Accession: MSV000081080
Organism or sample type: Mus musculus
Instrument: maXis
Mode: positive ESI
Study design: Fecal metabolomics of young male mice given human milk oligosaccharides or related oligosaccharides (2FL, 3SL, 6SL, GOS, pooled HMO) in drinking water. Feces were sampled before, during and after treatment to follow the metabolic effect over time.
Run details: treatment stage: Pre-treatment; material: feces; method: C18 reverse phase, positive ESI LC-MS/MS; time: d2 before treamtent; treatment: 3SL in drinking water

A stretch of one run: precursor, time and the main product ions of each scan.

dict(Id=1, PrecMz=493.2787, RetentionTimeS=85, peaks=[(493.2808, 100), (464.2485, 33), (348.1232, 25), (265.0840, 24), (260.0525, 60), (251.0674, 21), (240.1736, 16), (229.2011, 26), (155.1154, 32), (113.0673, 16)])

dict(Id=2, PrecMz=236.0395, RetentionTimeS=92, peaks=[(220.0257, 13), (206.0135, 12), (202.0179, 15), (190.0165, 13), (184.0058, 11), (162.0542, 100), (148.0386, 11), (144.0442, 38), (134.0591, 17), (116.0499, 21)])

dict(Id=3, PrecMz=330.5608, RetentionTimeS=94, peaks=[(282.0284, 21), (264.0175, 22), (246.0074, 17), (238.0394, 7), (220.0284, 12), (206.0126, 7), (202.0171, 14), (163.0581, 8), (162.0555, 100), (144.0441, 9)])

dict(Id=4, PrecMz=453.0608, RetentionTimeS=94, peaks=[(453.0571, 14), (300.0371, 13), (282.0278, 100), (273.0219, 15), (265.0199, 16), (264.0181, 89), (246.0085, 79), (238.0408, 13), (202.0167, 19), (162.0561, 26)])

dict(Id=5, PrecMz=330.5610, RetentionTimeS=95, peaks=[(282.0287, 24), (264.0179, 21), (246.0071, 16), (238.0400, 11), (220.0285, 11), (206.0136, 9), (202.0176, 14), (163.0583, 9), (162.0557, 100), (144.0448, 11)])

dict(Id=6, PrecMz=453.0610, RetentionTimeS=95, peaks=[(300.0387, 21), (282.0285, 100), (273.0237, 22), (265.0199, 12), (264.0182, 84), (246.0097, 80), (236.0235, 15), (230.0399, 18), (220.0295, 20), (162.0564, 27)])

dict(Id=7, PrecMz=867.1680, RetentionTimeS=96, peaks=[(472.0739, 6), (471.0712, 26), (455.0639, 4), (454.0641, 22), (453.0611, 100), (282.0289, 7), (264.0182, 4), (246.0077, 3)])

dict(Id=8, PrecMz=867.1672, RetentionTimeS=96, peaks=[(472.0747, 5), (471.0722, 22), (455.0660, 5), (454.0640, 19), (453.0615, 100), (282.0284, 7), (264.0182, 4)])

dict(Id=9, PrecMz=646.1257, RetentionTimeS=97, peaks=[(457.0820, 25), (440.0736, 22), (439.0719, 100), (438.0851, 12), (437.0828, 38), (412.0779, 11), (411.0768, 65), (393.0670, 29), (230.0412, 16), (162.0553, 10)])

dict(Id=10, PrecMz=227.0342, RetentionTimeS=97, peaks=[(224.0227, 15), (220.0296, 23), (218.0142, 13), (206.0125, 27), (202.0173, 20), (174.0222, 14), (162.0552, 100), (144.0447, 39), (134.0592, 19), (116.0494, 27)])

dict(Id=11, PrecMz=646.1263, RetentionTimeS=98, peaks=[(457.0813, 32), (440.0759, 30), (439.0717, 100), (438.0858, 18), (437.0822, 43), (412.0797, 16), (411.0769, 86), (393.0661, 25), (230.0428, 18), (162.0555, 12)])

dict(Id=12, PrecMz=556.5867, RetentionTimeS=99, peaks=[(496.0994, 19), (359.0403, 15), (348.1892, 15), (273.0244, 80), (264.0185, 44), (230.0441, 25), (208.0603, 30), (191.0511, 15), (190.0504, 24), (162.0549, 100)])

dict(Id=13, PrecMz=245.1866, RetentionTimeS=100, peaks=[(238.0380, 13), (224.0232, 10), (220.0278, 17), (206.0136, 14), (202.0180, 17), (200.0024, 9), (162.0555, 100), (144.0444, 20), (134.0600, 10), (116.0489, 14)])

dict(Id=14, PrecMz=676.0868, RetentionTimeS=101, peaks=[(472.0393, 12), (470.0351, 25), (469.0335, 100), (451.0220, 18), (425.0406, 29), (423.0270, 32), (399.0617, 20), (397.0486, 26), (381.0500, 16), (162.0536, 14)])

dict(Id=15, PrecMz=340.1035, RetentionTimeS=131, peaks=[(324.9718, 20), (204.0641, 22), (190.0497, 15), (175.1253, 16), (163.0625, 20), (162.0550, 100), (159.1140, 14), (130.0887, 15), (130.0683, 30), (110.0704, 24)])

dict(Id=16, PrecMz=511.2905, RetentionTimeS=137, peaks=[(511.2925, 100), (494.2649, 25), (439.2285, 18), (437.2076, 34), (366.0747, 19), (325.1906, 15), (214.1952, 19), (171.1442, 17), (129.1430, 39), (112.1111, 25)])

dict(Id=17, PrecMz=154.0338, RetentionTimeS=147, peaks=[(146.0596, 54), (145.0517, 5), (134.9427, 10), (133.9788, 6), (131.0246, 8), (129.0503, 12), (128.0492, 100), (127.0425, 5), (117.0579, 8), (91.0554, 6)])

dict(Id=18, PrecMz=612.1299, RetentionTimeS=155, peaks=[(440.0842, 5), (439.0813, 23), (422.0734, 24), (421.0710, 100), (284.0449, 5), (267.0378, 7), (266.0345, 64), (249.0263, 6), (248.0236, 54), (230.0128, 31)])

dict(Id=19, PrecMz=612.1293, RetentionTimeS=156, peaks=[(439.0816, 24), (422.0742, 23), (421.0699, 100), (284.0424, 9), (267.0367, 17), (266.0337, 76), (249.0255, 9), (248.0225, 60), (230.0112, 36), (192.0646, 7)])

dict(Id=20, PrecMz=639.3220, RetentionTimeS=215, peaks=[(331.1848, 28), (331.0794, 39), (329.1668, 87), (295.1645, 26), (264.1382, 26), (263.1373, 100), (236.1118, 39), (216.0912, 25), (120.0792, 38), (116.0700, 64)])

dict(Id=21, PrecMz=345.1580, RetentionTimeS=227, peaks=[(274.1693, 11), (273.1672, 100), (264.1257, 4), (213.0939, 5), (207.0962, 5), (190.0394, 4), (172.0280, 8), (154.0192, 4), (120.0781, 8), (116.0705, 6)])

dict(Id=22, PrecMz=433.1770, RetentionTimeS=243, peaks=[(433.1764, 100), (418.1536, 5), (363.2253, 4), (362.2260, 16), (361.2232, 66), (351.1873, 5), (257.1245, 3), (247.0833, 4), (229.0777, 4), (120.0815, 3)])

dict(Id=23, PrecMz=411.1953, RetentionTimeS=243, peaks=[(265.1571, 6), (235.1447, 11), (218.1200, 5), (178.0603, 11), (177.0564, 100), (149.0603, 6), (147.0453, 46), (145.0295, 49), (119.0490, 6), (117.0352, 8)])

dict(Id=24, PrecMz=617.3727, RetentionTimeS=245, peaks=[(355.2374, 36), (338.2151, 14), (264.1455, 14), (263.1414, 100), (242.1514, 44), (224.1408, 22), (214.1559, 78), (197.1315, 23), (196.1456, 20), (177.0557, 17)])

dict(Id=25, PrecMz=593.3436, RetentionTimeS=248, peaks=[(593.3415, 35), (591.3267, 13), (470.2715, 19), (469.2593, 16), (468.2563, 51), (466.2412, 8), (346.1887, 8), (345.1849, 44), (344.1756, 37), (343.1709, 100)])

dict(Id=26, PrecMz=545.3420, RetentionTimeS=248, peaks=[(543.3338, 7), (317.1905, 22), (289.1935, 45), (254.0946, 5), (229.1581, 13), (177.1139, 16), (176.1099, 100), (120.0823, 9), (116.0729, 5), (110.0722, 8)])

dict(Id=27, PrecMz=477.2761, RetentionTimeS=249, peaks=[(477.2752, 100), (407.2621, 9), (406.2555, 21), (405.2527, 98), (369.2083, 9), (352.1906, 6), (351.1879, 12), (247.0898, 9), (211.0681, 6), (120.0811, 6)])

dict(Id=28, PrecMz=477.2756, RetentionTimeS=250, peaks=[(477.2755, 96), (475.2882, 7), (475.2467, 6), (451.1787, 6), (433.1709, 7), (407.2602, 7), (406.2568, 16), (405.2542, 100), (334.1814, 6), (159.1195, 6)])

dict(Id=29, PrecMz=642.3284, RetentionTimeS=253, peaks=[(642.3281, 100), (635.2515, 1), (627.2945, 1), (421.2188, 1), (406.1412, 1), (261.0967, 1), (187.1514, 1), (179.1237, 1), (137.0613, 1), (110.0719, 1)])

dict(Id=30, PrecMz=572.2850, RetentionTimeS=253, peaks=[(572.2818, 100), (570.3303, 7), (570.2583, 7), (360.1876, 7), (283.1705, 9), (226.1242, 7), (182.0806, 9), (145.0290, 7), (137.0627, 7), (104.1082, 9)])

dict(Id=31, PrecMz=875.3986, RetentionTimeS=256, peaks=[(875.3980, 100), (873.3766, 6), (479.1326, 2), (447.2758, 3), (429.1656, 2), (325.1100, 2), (293.1560, 2), (267.1736, 3), (177.0598, 3), (137.0608, 2)])

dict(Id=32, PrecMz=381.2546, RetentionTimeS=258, peaks=[(379.2486, 30), (231.1388, 100), (213.1301, 91), (185.1340, 60), (157.1037, 35), (153.0912, 40), (143.0868, 35), (143.0507, 33), (119.0888, 43), (105.0354, 51)])

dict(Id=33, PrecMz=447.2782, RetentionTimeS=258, peaks=[(447.2752, 100), (445.2686, 20), (375.2416, 28), (349.1656, 18), (293.2147, 14), (247.1265, 13), (156.0811, 14), (145.0286, 15), (140.1093, 13), (134.0276, 15)])

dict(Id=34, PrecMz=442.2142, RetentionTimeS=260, peaks=[(439.1863, 26), (323.0957, 36), (250.1472, 50), (201.0540, 37), (179.0740, 32), (177.0566, 26), (175.1526, 27), (138.0629, 26), (137.0625, 100), (114.0913, 28)])

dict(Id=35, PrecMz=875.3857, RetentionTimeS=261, peaks=[(875.3837, 100), (873.3657, 47), (871.3497, 11), (537.4370, 7), (477.2437, 7), (449.1614, 7), (301.1062, 7), (177.0568, 10), (167.0708, 8), (137.0594, 8)])

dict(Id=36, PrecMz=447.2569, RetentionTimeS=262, peaks=[(447.2561, 97), (445.2591, 12), (429.2552, 4), (389.2554, 6), (378.1395, 4), (376.2374, 22), (375.2354, 100), (177.0574, 5), (151.0709, 5), (137.0551, 5)])

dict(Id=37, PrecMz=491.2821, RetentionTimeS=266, peaks=[(491.2826, 100), (489.3221, 4), (475.3154, 7), (421.2653, 8), (420.2648, 21), (419.2606, 76), (407.2529, 4), (369.1937, 6), (351.1866, 6), (123.0797, 4)])

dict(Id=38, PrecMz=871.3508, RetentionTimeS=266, peaks=[(871.3528, 100), (869.3439, 10), (868.9818, 6), (720.8242, 5), (671.2542, 6), (616.3060, 4), (465.1959, 6), (464.1496, 4), (234.0853, 5), (177.0521, 8)])

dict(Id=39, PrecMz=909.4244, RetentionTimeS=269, peaks=[(909.4255, 100), (907.4041, 9), (906.4007, 18), (905.3923, 15), (643.2616, 11), (353.0921, 7), (263.1437, 7), (229.1579, 7), (177.0536, 7), (120.0806, 11)])

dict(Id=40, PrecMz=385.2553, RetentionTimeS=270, peaks=[(385.2541, 100), (383.2798, 10), (383.2372, 25), (353.2424, 10), (255.1369, 11), (211.1454, 14), (183.1172, 10), (181.0490, 10), (157.0997, 14), (105.0698, 10)])

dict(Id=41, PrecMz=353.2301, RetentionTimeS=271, peaks=[(353.2282, 100), (351.2137, 26), (195.1177, 10), (185.1352, 11), (180.1024, 10), (147.1155, 13), (131.0843, 16), (120.0962, 10), (109.0994, 15), (107.0879, 17)])

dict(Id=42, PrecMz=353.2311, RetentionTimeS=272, peaks=[(353.2284, 100), (351.2119, 28), (309.1221, 23), (259.2081, 24), (187.1448, 24), (157.1008, 22), (147.1192, 22), (145.0989, 21), (133.1029, 25), (107.0482, 21)])

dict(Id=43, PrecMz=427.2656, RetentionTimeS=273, peaks=[(427.2658, 100), (425.2516, 12), (353.2470, 10), (273.1873, 7), (253.1991, 7), (237.1012, 7), (225.0925, 7), (171.1136, 8), (137.0582, 10), (107.0496, 7)])

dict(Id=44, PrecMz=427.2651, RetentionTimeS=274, peaks=[(427.2649, 100), (425.2474, 11), (353.2461, 10), (332.1677, 7), (177.0519, 8), (159.1153, 12), (147.1174, 7), (145.0283, 8), (109.0993, 9), (84.0800, 7)])

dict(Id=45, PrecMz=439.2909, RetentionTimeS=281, peaks=[(437.2859, 25), (352.0926, 25), (351.0838, 69), (325.1060, 27), (308.0679, 29), (177.0542, 100), (145.0282, 83), (137.0597, 89), (131.0703, 47), (107.0473, 34)])

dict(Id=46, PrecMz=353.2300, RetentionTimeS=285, peaks=[(353.2283, 100), (351.2159, 23), (187.1540, 15), (174.0432, 15), (171.1148, 15), (147.1163, 15), (145.1016, 22), (135.1180, 14), (133.1085, 14), (98.9750, 16)])

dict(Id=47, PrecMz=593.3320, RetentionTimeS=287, peaks=[(593.3398, 61), (521.3295, 20), (470.2608, 16), (469.2571, 30), (468.2468, 27), (467.2378, 14), (466.2343, 22), (345.1739, 24), (344.1731, 100), (343.1657, 91)])

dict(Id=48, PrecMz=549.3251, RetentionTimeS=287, peaks=[(549.3249, 100), (547.3565, 20), (546.3362, 4), (479.3110, 4), (478.3061, 13), (477.3742, 4), (477.3039, 55), (184.0710, 6), (177.0554, 8), (137.0553, 4)])

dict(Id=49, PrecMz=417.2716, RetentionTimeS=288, peaks=[(417.2706, 100), (387.2197, 9), (371.2193, 9), (351.1837, 12), (302.1400, 10), (259.1794, 12), (230.1209, 12), (159.1162, 10), (145.1019, 10), (143.0894, 13)])

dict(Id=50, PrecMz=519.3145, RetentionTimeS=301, peaks=[(519.3138, 100), (517.3508, 2), (449.2980, 5), (448.2965, 17), (447.2934, 65), (389.2486, 1), (260.1826, 1)])

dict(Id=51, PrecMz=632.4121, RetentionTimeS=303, peaks=[(632.4064, 21), (483.2661, 19), (465.2516, 27), (447.2438, 41), (429.2308, 32), (373.2767, 18), (356.2664, 15), (355.2601, 100), (215.0668, 14), (159.1160, 15)])

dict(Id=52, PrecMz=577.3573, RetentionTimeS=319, peaks=[(577.3571, 100), (507.3389, 3), (506.3391, 13), (505.3354, 58), (447.2977, 1), (289.1911, 2), (176.1077, 2), (116.0696, 1)])

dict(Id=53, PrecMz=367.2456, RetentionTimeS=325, peaks=[(367.2451, 100), (365.2677, 7), (334.3061, 7), (330.2724, 7), (309.8746, 6), (229.1885, 7), (159.1142, 7), (155.1398, 6), (107.0840, 8), (101.0613, 6)])

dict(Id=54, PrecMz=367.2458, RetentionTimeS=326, peaks=[(367.2458, 100), (365.2315, 11), (331.2813, 5), (282.1772, 5), (236.0009, 5), (212.9236, 8), (189.0264, 6), (159.1157, 7), (136.0650, 5), (96.0799, 6)])

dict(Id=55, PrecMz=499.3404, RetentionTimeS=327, peaks=[(499.3382, 100), (497.3214, 14), (481.3275, 7), (453.2575, 11), (354.2520, 7), (351.1757, 7), (313.2161, 7), (209.1170, 12), (189.1617, 7), (91.0556, 8)])

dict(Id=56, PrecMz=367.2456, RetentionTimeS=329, peaks=[(367.2443, 100), (365.3129, 20), (365.2260, 14), (349.2928, 21), (348.2937, 16), (175.1483, 16), (148.1170, 18), (109.1016, 17), (95.0857, 17), (81.0711, 13)])

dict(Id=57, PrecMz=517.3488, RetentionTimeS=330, peaks=[(517.3495, 100), (515.3356, 49), (501.3561, 14), (467.2638, 19), (466.2563, 15), (465.2515, 52), (449.2555, 22), (447.2420, 21), (431.2479, 25), (413.2367, 19)])

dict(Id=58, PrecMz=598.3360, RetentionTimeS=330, peaks=[(457.2561, 3), (355.2643, 7), (337.2538, 4), (209.0650, 5), (208.0608, 45), (191.0524, 5), (190.0507, 42), (163.0580, 10), (162.0553, 100), (146.0607, 24)])

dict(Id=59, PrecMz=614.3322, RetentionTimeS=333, peaks=[(448.2417, 6), (357.2625, 8), (356.2666, 14), (355.2631, 16), (224.0542, 12), (208.0567, 6), (206.0446, 18), (199.1158, 6), (163.0574, 13), (162.0550, 100)])

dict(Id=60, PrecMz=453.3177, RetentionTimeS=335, peaks=[(453.3172, 100), (229.1381, 11), (213.0971, 12), (199.1481, 13), (159.1177, 13), (157.1087, 12), (143.0831, 9), (121.0998, 10), (119.0829, 11), (95.0809, 14)])

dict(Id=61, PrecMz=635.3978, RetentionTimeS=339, peaks=[(635.3979, 100), (565.3817, 2), (564.3805, 9), (563.3762, 27), (443.2609, 1), (385.2190, 1), (353.1998, 1), (337.2367, 1), (246.0386, 2), (147.1158, 1)])

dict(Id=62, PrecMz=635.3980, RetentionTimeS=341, peaks=[(635.3979, 100), (633.3584, 1), (565.3845, 1), (564.3805, 7), (563.3770, 26), (505.3358, 1), (413.2640, 1), (337.2371, 1), (333.2094, 1), (246.0365, 2)])

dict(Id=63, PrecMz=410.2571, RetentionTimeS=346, peaks=[(378.3349, 57), (355.2600, 100), (309.2575, 75), (215.1799, 59), (161.1329, 61), (149.1318, 55), (145.1013, 86), (133.1016, 67), (109.0997, 78), (105.0687, 73)])

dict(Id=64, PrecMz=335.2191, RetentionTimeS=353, peaks=[(335.2179, 100), (333.2008, 18), (282.0317, 14), (264.0186, 16), (198.1397, 17), (189.0894, 15), (151.0732, 57), (147.1258, 26), (119.0829, 19), (105.0734, 24)])

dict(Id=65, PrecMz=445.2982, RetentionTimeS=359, peaks=[(445.2992, 100), (306.2830, 8), (287.2097, 6), (249.1587, 5), (188.1431, 4), (174.1263, 9), (161.0942, 7), (153.1001, 6), (151.0754, 5), (109.1021, 4)])

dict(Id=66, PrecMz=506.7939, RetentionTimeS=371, peaks=[(449.2585, 33), (447.2422, 25), (429.2300, 25), (411.2210, 23), (357.2787, 60), (356.2665, 41), (355.2622, 100), (266.0353, 77), (248.0231, 47), (230.0146, 42)])

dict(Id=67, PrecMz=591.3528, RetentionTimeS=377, peaks=[(476.2872, 21), (363.2073, 35), (336.2143, 21), (335.2553, 16), (335.2106, 100), (250.1217, 16), (223.1353, 16), (222.1290, 76), (189.1466, 14), (188.1426, 52)])

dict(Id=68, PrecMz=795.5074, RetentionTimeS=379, peaks=[(795.5066, 100), (737.5103, 10), (551.6918, 5), (540.5376, 5), (506.3261, 6), (485.1172, 6), (371.2964, 11), (363.7964, 6), (357.2787, 5), (213.1261, 5)])

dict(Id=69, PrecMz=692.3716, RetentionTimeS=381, peaks=[(692.3762, 100), (660.3785, 7), (475.3062, 7), (473.2195, 7), (459.1967, 6), (348.8724, 7), (223.1046, 7), (173.1400, 6), (86.0922, 7), (81.0686, 7)])

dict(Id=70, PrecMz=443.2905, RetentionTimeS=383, peaks=[(443.2887, 100), (426.2725, 10), (425.3372, 8), (425.2822, 11), (350.8032, 8), (320.1455, 8), (271.2060, 8), (235.1027, 14), (121.0680, 10), (97.0979, 8)])

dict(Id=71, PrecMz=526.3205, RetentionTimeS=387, peaks=[(526.3239, 100), (491.3133, 16), (490.8145, 25), (490.3118, 73), (395.3235, 13), (327.1726, 13), (261.1001, 16), (198.9739, 22), (157.0982, 13), (103.0797, 13)])

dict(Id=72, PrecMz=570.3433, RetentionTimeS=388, peaks=[(570.3467, 45), (568.3277, 14), (535.8521, 17), (534.3385, 17), (356.2661, 29), (355.2611, 47), (180.0663, 37), (162.0552, 100), (121.0481, 18), (120.0442, 69)])

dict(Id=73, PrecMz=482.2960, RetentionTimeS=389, peaks=[(482.2941, 56), (446.7867, 16), (446.2839, 12), (351.2570, 12), (309.2979, 40), (308.2923, 100), (245.0836, 10), (195.0356, 10), (135.1135, 11), (108.9995, 10)])

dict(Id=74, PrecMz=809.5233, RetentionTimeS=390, peaks=[(809.5241, 100), (806.9091, 1), (739.5051, 1), (738.5073, 3), (737.5031, 7), (463.2146, 1), (353.2010, 1), (351.2512, 2), (335.2157, 1), (145.1009, 1)])

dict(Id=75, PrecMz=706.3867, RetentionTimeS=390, peaks=[(706.3887, 100), (549.3054, 6), (501.7915, 3), (489.2782, 3), (483.4635, 3), (409.1783, 3), (380.1657, 3), (341.3283, 2), (336.1749, 4), (263.1330, 3)])

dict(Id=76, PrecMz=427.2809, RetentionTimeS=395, peaks=[(427.2854, 100), (425.3479, 22), (253.1514, 19), (217.1560, 20), (191.1073, 23), (165.0926, 20), (149.0972, 19), (107.0814, 21), (91.0537, 35), (85.0285, 29)])

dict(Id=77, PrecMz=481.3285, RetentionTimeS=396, peaks=[(481.3280, 100), (464.3057, 4), (463.3125, 4), (397.2742, 9), (342.2098, 5), (341.2028, 8), (313.2121, 9), (308.2913, 9), (307.2795, 4), (147.1193, 5)])

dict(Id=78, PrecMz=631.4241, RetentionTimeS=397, peaks=[(427.2871, 15), (354.2118, 9), (353.1999, 53), (336.1873, 22), (335.1905, 100), (335.1278, 7), (327.1821, 9), (318.1848, 13), (317.1795, 41), (230.0435, 23)])

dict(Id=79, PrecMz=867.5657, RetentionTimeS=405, peaks=[(867.5670, 100), (796.5492, 3), (795.5483, 6), (467.3057, 3), (466.2967, 1), (465.3309, 2), (465.2918, 2), (383.2943, 2), (373.1689, 1), (241.1905, 2)])

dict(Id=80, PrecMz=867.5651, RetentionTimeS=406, peaks=[(867.5657, 100), (796.5495, 3), (795.5410, 3), (661.6212, 1), (583.2136, 1), (481.2848, 2), (465.2946, 2), (425.2663, 3), (414.2852, 1), (317.2190, 1)])

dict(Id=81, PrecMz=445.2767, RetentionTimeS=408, peaks=[(445.2764, 100), (409.2649, 29), (184.1087, 23), (161.1316, 21), (149.0947, 22), (147.1158, 20), (121.1027, 21), (119.0835, 31), (107.0798, 23), (105.0671, 20)])

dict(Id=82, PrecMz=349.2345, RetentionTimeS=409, peaks=[(349.2317, 100), (330.8940, 16), (327.8778, 15), (220.8804, 14), (207.1007, 14), (202.1160, 16), (174.0564, 15), (152.0795, 16), (109.1044, 17), (81.0691, 19)])

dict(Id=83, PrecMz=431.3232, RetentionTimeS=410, peaks=[(431.3226, 100), (350.8139, 11), (298.1694, 11), (259.1508, 11), (255.2112, 17), (195.1410, 13), (177.1676, 14), (167.1097, 12), (135.1134, 13), (135.0789, 23)])

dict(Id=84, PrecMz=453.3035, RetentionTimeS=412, peaks=[(453.2976, 100), (319.1935, 10), (315.1845, 18), (248.0161, 10), (215.1798, 10), (191.1047, 12), (171.0740, 10), (121.0984, 13), (117.0543, 13), (95.0866, 9)])

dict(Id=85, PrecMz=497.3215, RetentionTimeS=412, peaks=[(497.3239, 100), (495.3045, 21), (479.3022, 12), (435.7961, 13), (415.2566, 13), (369.3876, 10), (331.4010, 11), (284.1541, 10), (280.0969, 10), (124.0397, 13)])

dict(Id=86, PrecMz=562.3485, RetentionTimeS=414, peaks=[(562.3525, 100), (560.3280, 14), (559.3387, 11), (527.3384, 15), (526.8384, 20), (526.3414, 58), (337.2142, 10), (335.9545, 11), (192.0635, 15), (173.1308, 17)])

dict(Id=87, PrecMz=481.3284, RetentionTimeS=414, peaks=[(481.3273, 100), (479.3023, 10), (463.3105, 11), (445.7753, 13), (400.3358, 10), (353.6535, 9), (343.2253, 12), (308.2895, 12), (203.1462, 10), (161.0954, 12)])

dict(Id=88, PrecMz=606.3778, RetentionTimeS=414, peaks=[(606.3740, 100), (570.8708, 74), (570.3688, 53), (503.2134, 16), (501.3155, 16), (450.2571, 19), (444.2451, 17), (367.2211, 17), (335.1280, 21), (151.0712, 19)])

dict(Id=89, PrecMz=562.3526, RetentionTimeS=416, peaks=[(562.3486, 100), (532.5587, 7), (526.8450, 19), (526.3433, 44), (526.2602, 8), (353.2423, 8), (233.9961, 7), (141.0931, 7), (131.0692, 10), (115.0784, 6)])

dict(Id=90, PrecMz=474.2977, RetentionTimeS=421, peaks=[(474.2978, 100), (439.2851, 10), (438.8257, 12), (438.7867, 15), (438.2875, 74), (323.3907, 9), (301.1443, 10), (297.0649, 14), (291.0082, 9), (133.0512, 10)])

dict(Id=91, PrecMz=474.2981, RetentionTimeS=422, peaks=[(474.2982, 100), (439.2805, 15), (438.7865, 31), (438.2857, 27), (294.8971, 9), (281.1370, 17), (279.0603, 12), (201.0925, 13), (175.1512, 12), (133.1073, 10)])

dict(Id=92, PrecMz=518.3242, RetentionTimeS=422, peaks=[(518.3228, 100), (516.3369, 11), (489.3273, 9), (482.8109, 16), (482.3172, 13), (443.7637, 10), (357.3194, 10), (341.2090, 10), (335.1910, 10), (301.1917, 9)])

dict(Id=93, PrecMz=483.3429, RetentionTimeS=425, peaks=[(483.3445, 100), (481.3268, 8), (466.3372, 5), (371.2654, 4), (342.3125, 4), (328.9661, 4), (307.1578, 4), (302.8495, 5), (297.0756, 6), (159.0816, 4)])

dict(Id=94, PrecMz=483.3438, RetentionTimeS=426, peaks=[(483.3442, 100), (481.3260, 15), (465.3316, 6), (463.2822, 8), (456.8361, 7), (447.2523, 7), (439.2212, 9), (314.2009, 8), (253.2168, 7), (95.0867, 8)])

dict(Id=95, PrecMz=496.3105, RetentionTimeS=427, peaks=[(496.3087, 100), (304.1378, 12), (301.1398, 15), (258.2461, 11), (158.9618, 26), (155.0116, 24), (154.0718, 12), (151.0785, 11), (107.0902, 12), (85.0111, 12)])

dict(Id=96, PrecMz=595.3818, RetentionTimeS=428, peaks=[(595.3812, 100), (592.8816, 7), (592.3717, 11), (562.3518, 10), (556.8614, 6), (556.3599, 7), (555.8593, 6), (369.2797, 5), (315.1886, 5), (301.1391, 7)])

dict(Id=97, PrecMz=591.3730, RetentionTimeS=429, peaks=[(591.3727, 100), (556.5418, 10), (556.3597, 14), (555.8610, 31), (555.3589, 36), (526.3326, 9), (315.2279, 10), (313.2140, 11), (177.0890, 10), (146.0677, 12)])

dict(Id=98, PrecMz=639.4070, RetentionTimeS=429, peaks=[(639.4094, 100), (636.4036, 10), (635.8998, 10), (606.3755, 8), (496.2942, 8), (420.8299, 12), (357.2379, 9), (235.0583, 8), (230.1165, 7), (181.1030, 7)])

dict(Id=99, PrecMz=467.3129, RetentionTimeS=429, peaks=[(467.3123, 100), (465.3122, 7), (464.3071, 10), (413.9419, 3), (371.2936, 4), (318.2490, 3), (317.2415, 17), (149.0988, 5), (135.0813, 3), (105.0714, 4)])

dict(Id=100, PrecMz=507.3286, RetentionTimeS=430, peaks=[(507.3298, 100), (504.3311, 9), (459.1726, 9), (421.2075, 8), (357.2331, 7), (339.2205, 10), (236.0735, 7), (156.0723, 10), (155.0680, 9), (99.0826, 7)])

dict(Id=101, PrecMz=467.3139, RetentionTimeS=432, peaks=[(467.3131, 100), (465.2926, 4), (403.1798, 3), (393.1859, 5), (318.2776, 3), (318.2466, 4), (317.2434, 12), (215.7524, 3), (149.0974, 4), (121.1053, 3)])

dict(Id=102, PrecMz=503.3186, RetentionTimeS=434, peaks=[(503.3193, 100), (468.3107, 34), (467.8057, 34), (467.3084, 69), (339.2210, 8), (262.9283, 7), (222.1233, 7), (181.0762, 8), (165.1129, 8), (133.0855, 9)])

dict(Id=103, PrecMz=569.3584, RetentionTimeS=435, peaks=[(569.3560, 100), (567.8434, 6), (540.8544, 17), (540.3381, 6), (533.3584, 6), (532.9435, 6), (302.1443, 8), (301.1356, 6), (234.1327, 6), (140.9972, 6)])

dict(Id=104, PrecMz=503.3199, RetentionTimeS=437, peaks=[(503.3199, 100), (501.2715, 7), (468.3148, 12), (467.8075, 19), (467.3106, 51), (438.3864, 6), (354.8624, 6), (259.1417, 6), (201.0951, 7), (157.0349, 6)])

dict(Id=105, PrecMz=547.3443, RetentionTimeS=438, peaks=[(547.3447, 100), (431.8344, 6), (431.3306, 6), (375.1933, 8), (318.1745, 7), (267.1844, 6), (265.2609, 6), (185.1031, 6), (137.0571, 6), (129.1294, 6)])

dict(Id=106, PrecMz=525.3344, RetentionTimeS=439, peaks=[(525.3342, 100), (496.8351, 13), (496.3275, 8), (483.3782, 11), (482.3662, 30), (481.3646, 38), (389.2183, 10), (266.0318, 9), (177.1122, 11), (87.0454, 11)])

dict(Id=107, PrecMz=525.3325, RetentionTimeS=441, peaks=[(525.3316, 100), (522.3713, 7), (496.3337, 11), (487.2823, 5), (482.3664, 11), (481.3630, 11), (449.8054, 5), (389.2345, 6), (117.0527, 7), (116.0697, 5)])

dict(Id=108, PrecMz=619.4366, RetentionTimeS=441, peaks=[(619.4379, 100), (585.3643, 7), (584.8816, 16), (584.3774, 13), (540.0147, 14), (477.9860, 9), (415.9706, 9), (333.2463, 7), (321.2415, 15), (297.2392, 8)])

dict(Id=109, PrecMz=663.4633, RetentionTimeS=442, peaks=[(663.4641, 100), (635.4083, 7), (628.9093, 6), (628.3979, 14), (555.3396, 5), (480.8223, 5), (341.2094, 7), (149.1420, 6), (133.1082, 5), (100.9832, 5)])

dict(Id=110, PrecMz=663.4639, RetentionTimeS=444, peaks=[(663.4641, 100), (660.4508, 3), (612.9106, 3), (604.9111, 2), (401.2189, 2), (357.2323, 2), (343.2166, 3), (327.2241, 3), (301.1346, 4), (291.9171, 3)])

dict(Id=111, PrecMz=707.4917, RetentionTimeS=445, peaks=[(707.4906, 100), (705.4154, 3), (640.7161, 3), (633.3804, 3), (483.3797, 3), (396.1975, 3), (388.1233, 3), (355.2549, 3), (279.2292, 8), (136.1226, 3)])

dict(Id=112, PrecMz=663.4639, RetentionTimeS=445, peaks=[(663.4652, 100), (661.4720, 3), (635.4182, 3), (628.8764, 3), (628.4140, 3), (604.4059, 3), (355.2149, 2), (353.2200, 3), (301.1443, 3), (189.1057, 2)])

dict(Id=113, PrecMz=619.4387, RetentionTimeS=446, peaks=[(619.4389, 100), (591.3853, 4), (584.3775, 4), (558.0071, 4), (540.0051, 7), (477.9883, 3), (476.0116, 3), (415.9631, 3), (393.9670, 3), (321.2396, 6)])

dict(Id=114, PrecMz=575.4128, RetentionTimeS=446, peaks=[(575.4123, 100), (572.8339, 3), (572.6855, 2), (547.3210, 2), (541.3619, 3), (540.8641, 5), (540.3547, 7), (519.6811, 2), (382.9207, 2), (297.2407, 4)])

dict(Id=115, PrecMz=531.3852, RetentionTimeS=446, peaks=[(531.3865, 100), (510.3409, 2), (497.3307, 3), (496.8244, 7), (496.3269, 14), (441.4131, 2), (350.8291, 2), (273.1638, 2), (199.0697, 2), (144.0755, 2)])

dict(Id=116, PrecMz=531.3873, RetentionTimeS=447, peaks=[(531.3873, 100), (529.3392, 3), (513.1926, 2), (497.3281, 7), (496.8319, 9), (496.3287, 14), (359.8605, 2), (344.8158, 2), (331.2165, 3), (280.1674, 2)])

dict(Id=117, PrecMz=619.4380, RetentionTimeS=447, peaks=[(619.4398, 100), (584.8788, 3), (584.3832, 6), (540.0098, 7), (477.9832, 5), (415.9770, 3), (393.9690, 7), (322.2711, 4), (289.9374, 3), (103.0819, 3)])

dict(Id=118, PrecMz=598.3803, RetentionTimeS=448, peaks=[(598.3781, 100), (569.8835, 7), (569.3729, 7), (562.3735, 6), (490.9192, 5), (458.9806, 4), (414.2857, 4), (303.1448, 5), (301.1367, 6), (178.0899, 4)])
